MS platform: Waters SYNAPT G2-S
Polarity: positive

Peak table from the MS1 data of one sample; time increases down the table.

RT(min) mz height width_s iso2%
0.77 258.980 2.9e3 17 -
0.77 101.060 2.4e3 12 -
0.77 132.078 2.3e3 17 -
0.77 129.066 2.0e3 17 -
0.77 127.051 1.7e3 17 -
0.77 161.100 1.2e3 20 -
0.77 157.061 1.1e3 17 -
0.77 453.125 9.2e2 17 -
0.85 314.084 3.6e3 20 -
0.85 141.041 3.2e3 17 -
0.85 205.068 2.8e3 20 -
0.85 152.033 2.5e3 28 -
0.85 230.123 2.5e3 17 -
0.85 203.053 2.0e3 54 -
0.85 152.009 2.0e3 17 -
0.85 248.112 1.7e3 17 -
0.85 142.939 1.2e3 17 -
0.91 181.072 3.9e3 33 -
0.91 313.064 3.0e3 17 -
0.91 159.028 2.9e3 12 -
0.91 353.085 2.9e3 17 -
0.91 404.997 2.4e3 20 -
0.91 415.965 1.9e3 17 -
0.91 197.054 1.3e3 20 -
0.91 228.085 1.3e3 45 -
0.91 289.148 5.3e2 37 -
0.99 171.113 3.9e3 20 -
0.99 201.956 3.9e3 25 -
0.99 184.059 3.8e3 20 -
0.99 180.052 3.6e3 17 -
0.99 255.075 3.6e3 15 -
0.99 124.051 3.2e3 15 -
0.99 110.035 3.2e3 15 -
0.99 224.067 2.9e3 17 -
0.99 129.103 2.5e3 24 -
0.99 261.084 2.2e3 28 -
0.99 222.074 2.2e3 12 -
0.99 241.094 2.1e3 17 -
0.99 406.096 1.5e3 20 -
0.99 364.064 1.4e3 20 -
0.99 313.082 1.2e3 20 -
1.05 204.064 3.7e3 20 -
1.05 181.098 3.4e3 20 -
1.05 184.097 3.2e3 17 -
1.05 128.071 2.3e3 32 -
1.05 172.097 2.1e3 34 -
1.05 379.085 2.0e3 25 -
1.05 180.103 2.0e3 12 -
1.05 158.129 1.7e3 20 -
1.05 375.187 1.6e3 20 -
1.05 197.006 1.6e3 20 -
1.05 303.070 1.6e3 20 -
1.05 230.139 1.6e3 20 -
1.05 194.080 1.5e3 15 -
1.05 357.104 1.3e3 17 -
1.05 245.098 1.2e3 17 -
1.05 218.988 1.2e3 24 -
1.05 197.090 1.1e3 15 -
1.05 436.186 1.1e3 15 -
1.05 195.112 1.0e3 17 -
1.05 142.123 9.6e2 40 -
1.05 242.102 8.4e2 24 -
1.05 128.045 7.9e2 17 -
1.10 269.161 4.0e3 20 -
1.10 238.094 3.7e3 15 -
1.10 143.035 3.6e3 15 -
1.10 256.093 3.5e3 20 -
1.10 310.101 3.2e3 15 -
1.10 268.971 2.9e3 15 -
1.10 213.124 2.8e3 33 -
1.10 406.169 2.8e3 20 -
1.10 300.051 2.2e3 37 -
1.10 222.038 2.2e3 15 -
1.10 227.140 2.1e3 15 -
1.10 182.045 1.9e3 25 -
1.10 211.107 1.7e3 32 -
1.10 311.124 1.4e3 20 -
1.10 281.075 1.3e3 40 -
1.10 397.169 1.2e3 25 -
1.10 165.017 1.1e3 20 -
1.10 276.181 1.1e3 20 -
1.10 358.105 1.0e3 20 -
1.10 254.102 9.9e2 20 -
1.10 253.094 9.6e2 20 -
1.10 140.070 7.8e2 35 -
1.10 129.016 5.1e2 32 -
1.10 287.100 4.7e2 25 -
1.18 185.067 3.7e3 13 -
1.18 149.024 3.1e3 17 -
1.18 283.127 2.7e3 20 -
1.18 171.089 2.4e3 20 -
1.18 267.078 2.1e3 20 -
1.18 229.032 1.9e3 32 -
1.18 171.063 1.9e3 21 -
1.18 356.143 9.0e2 40 -
1.18 303.108 7.7e2 25 -
1.24 150.056 3.6e3 16 -
1.24 215.089 2.4e3 20 -
1.24 274.166 2.3e3 20 -
1.24 180.982 1.9e3 25 -
